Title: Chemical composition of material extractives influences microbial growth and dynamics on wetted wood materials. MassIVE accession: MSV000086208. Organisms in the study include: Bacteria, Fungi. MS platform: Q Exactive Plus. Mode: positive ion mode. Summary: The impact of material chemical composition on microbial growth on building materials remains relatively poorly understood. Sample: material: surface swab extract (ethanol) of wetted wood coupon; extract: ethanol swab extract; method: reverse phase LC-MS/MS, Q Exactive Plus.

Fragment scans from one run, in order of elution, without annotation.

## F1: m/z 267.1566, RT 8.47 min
67.0779=21
98.9839=179
121.1007=103
149.0955=41
159.0799=48
161.0956=28
167.1065=32
177.0911=134
184.8849=27
195.1013=136
204.0778=41
227.2060=27
249.1117=166
264.7049=26
267.1562=999

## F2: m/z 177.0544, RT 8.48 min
55.9345=33
70.9576=21
75.0260=29
89.9395=21
96.9608=128
107.9500=25
113.9634=34
114.9714=39
117.9345=50
118.0316=38
128.9505=111
135.9452=55
149.0230=999
150.0264=56
158.9606=24

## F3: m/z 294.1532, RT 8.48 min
101.0596=21
111.0077=29
115.0389=302
129.0182=161
139.0013=23
157.0494=999
158.0526=32
195.0328=66
213.0424=234
231.0540=124

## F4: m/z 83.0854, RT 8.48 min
55.0545=999
56.0495=144
83.0854=115

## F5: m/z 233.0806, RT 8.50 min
53.9086=7
57.0699=8
67.0538=8
69.0696=7
83.0490=12
91.0534=6
105.0331=39
111.0437=60
125.1152=7
145.9087=8
153.0908=13
155.0699=84
171.1372=9
173.0802=140
199.0960=30
217.1066=250
233.0803=999

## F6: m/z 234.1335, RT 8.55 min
83.0490=75
100.1116=52
101.0595=221
105.0336=32
111.0439=234
153.0905=62
155.0699=408
163.0049=22
173.0805=632
174.0847=23
189.0209=29
199.0968=82
217.1065=999
218.1112=81

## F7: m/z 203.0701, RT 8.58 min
89.9396=22
91.0540=20
96.9607=22
97.0280=37
103.0538=33
105.0333=87
115.0388=24
128.9504=24
129.0697=119
130.9660=27
131.0489=177
131.9502=22
133.0645=50
157.0645=272
159.0438=999
160.0470=88
185.0591=30
203.0699=771

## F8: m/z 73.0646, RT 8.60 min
56.0495=99
57.0333=98
73.0646=999

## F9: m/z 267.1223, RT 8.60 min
66.0081=42
98.9840=351
131.0854=49
159.0803=250
161.0955=196
163.0758=88
177.0908=107
187.0754=120
189.0906=86
195.1014=212
204.0787=75
249.1114=999
250.1158=108
256.8323=53

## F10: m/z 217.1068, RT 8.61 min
55.0543=52
67.0540=26
69.0698=94
83.0490=280
85.0646=21
89.0593=26
101.0596=134
111.0439=481
111.0799=22
111.1165=43
127.0752=39
155.0700=999
156.0738=76
173.0806=855
174.0839=51
199.0959=86
217.1064=608

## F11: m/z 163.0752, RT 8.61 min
55.0543=173
57.0702=287
73.0644=33
75.0258=37
82.0137=119
83.0855=50
84.9594=179
85.0280=45
89.0596=387
105.0334=999
106.0366=59
117.0698=48
118.9884=33
120.0286=35
121.0649=121
121.9575=53
145.0647=228
163.0752=470

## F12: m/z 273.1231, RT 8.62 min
96.9609=451
100.1221=109
102.0495=110
114.9718=142
116.0799=111
128.9504=620
158.9613=747
171.8478=119
175.9272=128
213.0440=156
230.0820=212
256.0983=140
273.1231=999

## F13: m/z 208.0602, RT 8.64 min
59.0493=87
69.0333=33
73.0647=105
84.9595=999
110.0234=38
125.9861=220
208.0600=348

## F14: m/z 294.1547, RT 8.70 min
109.1011=38
111.0073=27
115.0388=291
129.0178=224
157.0491=999
171.1382=28
213.0441=51
250.0775=23

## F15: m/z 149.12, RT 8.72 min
59.0493=504
65.0384=23
73.0647=999
74.0679=28
87.0276=48
89.9397=22
93.0337=39
93.0699=22
96.0329=96
104.0085=76
105.0330=72
105.0385=47
121.0282=348
130.9661=53
132.0035=194
145.0174=48

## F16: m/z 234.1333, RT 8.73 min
83.0489=69
89.0596=26
91.0539=30
95.0850=28
100.1121=71
101.0595=102
105.0331=71
111.0439=243
142.8298=20
144.9946=22
155.0700=448
156.0733=21
173.0806=646
189.0206=77
199.0963=96
217.1067=999
218.1105=95

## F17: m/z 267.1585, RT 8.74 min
97.0650=41
98.9844=350
98.9895=47
113.9636=63
131.0855=108
157.0642=51
159.0806=260
161.0954=55
163.0749=247
163.1098=55
164.0794=52
177.0915=106
187.0751=223
189.0912=92
195.1019=95
204.0774=94
209.1162=346
249.1115=999
250.1157=81
267.1558=51

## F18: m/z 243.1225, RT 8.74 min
55.9346=42
80.0084=45
80.0131=61
81.0341=49
84.9597=53
89.9395=75
96.9607=419
112.9556=103
113.9632=87
114.9714=68
123.0802=124
128.9507=305
130.9662=999
141.9591=173
171.1056=52
221.1243=53
224.2856=46

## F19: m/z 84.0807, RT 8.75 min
54.0171=134
55.0544=231
56.0497=247
67.0543=178
84.0808=999

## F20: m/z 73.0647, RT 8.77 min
52.3928=85
57.4751=101
63.0240=112
64.1366=108
66.8017=108
69.8229=98
73.0647=999

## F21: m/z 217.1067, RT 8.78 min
55.0542=39
69.0696=57
83.0490=219
85.0645=39
89.0593=45
101.0596=90
111.0437=463
111.1161=21
127.0750=41
129.0543=35
155.0700=999
156.0734=56
173.0805=851
174.0843=36
199.0962=73
217.1061=563

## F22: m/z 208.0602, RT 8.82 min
59.0493=82
69.0335=40
73.0647=102
84.9596=999
89.0594=28
110.0233=24
125.9861=210
208.0601=282

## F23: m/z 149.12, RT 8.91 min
59.0493=518
65.0386=46
73.0647=999
87.0437=47
93.0332=37
96.0330=75
104.0085=66
105.0329=81
121.0282=326
122.0189=49
130.9660=52
132.0034=180

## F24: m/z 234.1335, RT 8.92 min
83.0490=76
100.1119=58
101.0596=67
105.0336=31
111.0441=260
116.9631=21
155.0701=359
163.0042=22
173.0808=621
174.0837=22
189.0209=82
199.0969=74
207.0306=25
217.1069=999
218.1109=63

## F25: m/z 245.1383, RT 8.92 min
55.0545=214
57.0336=39
67.0542=107
69.0334=47
69.0698=60
79.0540=123
81.0697=114
83.0853=133
91.0540=46
97.1011=654
98.1045=33
107.0854=260
109.1009=38
115.1493=25
121.1011=25
125.0230=231
125.0960=999
126.0993=56
128.9503=38
130.9664=125
131.0482=22
135.0802=172
136.9911=21
153.0907=107
171.1013=452
172.1036=35
173.0967=24
181.0866=26
189.1117=104
189.1853=26
191.0702=184
196.0292=25
203.0589=26
209.0806=29
227.1275=243
245.1385=274

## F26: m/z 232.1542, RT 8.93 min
55.0544=290
55.0568=37
57.0700=25
61.0096=27
77.9639=24
83.0854=306
86.0237=33
96.9605=28
100.1119=132
105.0330=58
105.0697=25
105.9619=26
118.1226=31
121.1010=34
123.9724=24
128.9505=33
131.0850=27
144.1019=182
149.0958=48
160.9740=27
162.8279=25
177.0910=28
186.1124=34
191.0203=28
214.1434=999
215.1452=45

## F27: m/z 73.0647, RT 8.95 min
54.0419=98
55.0544=102
55.4104=111
56.0496=148
62.5447=97
63.6271=117
73.0647=999

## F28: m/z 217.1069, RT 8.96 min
55.0543=55
69.0697=49
83.0489=196
89.0595=41
101.0596=120
111.0439=504
129.0542=25
155.0700=999
156.0732=46
173.0806=813
174.0839=44
199.0960=65
217.1062=580

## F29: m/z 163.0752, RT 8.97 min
55.0542=194
57.0701=416
59.0489=37
73.0284=48
73.0645=76
75.0256=34
82.0135=188
83.0853=44
84.9594=186
89.0597=515
91.0542=446
96.0041=62
103.0540=71
105.0333=899
106.0369=50
107.0703=35
107.0850=41
110.0198=41
111.1335=36
117.0698=137
119.0851=51
121.0646=76
121.9568=51
131.0491=321
135.0438=535
145.0645=228
163.0751=999

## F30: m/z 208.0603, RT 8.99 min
59.0493=52
73.0647=86
84.9596=999
125.9861=205
208.0601=146
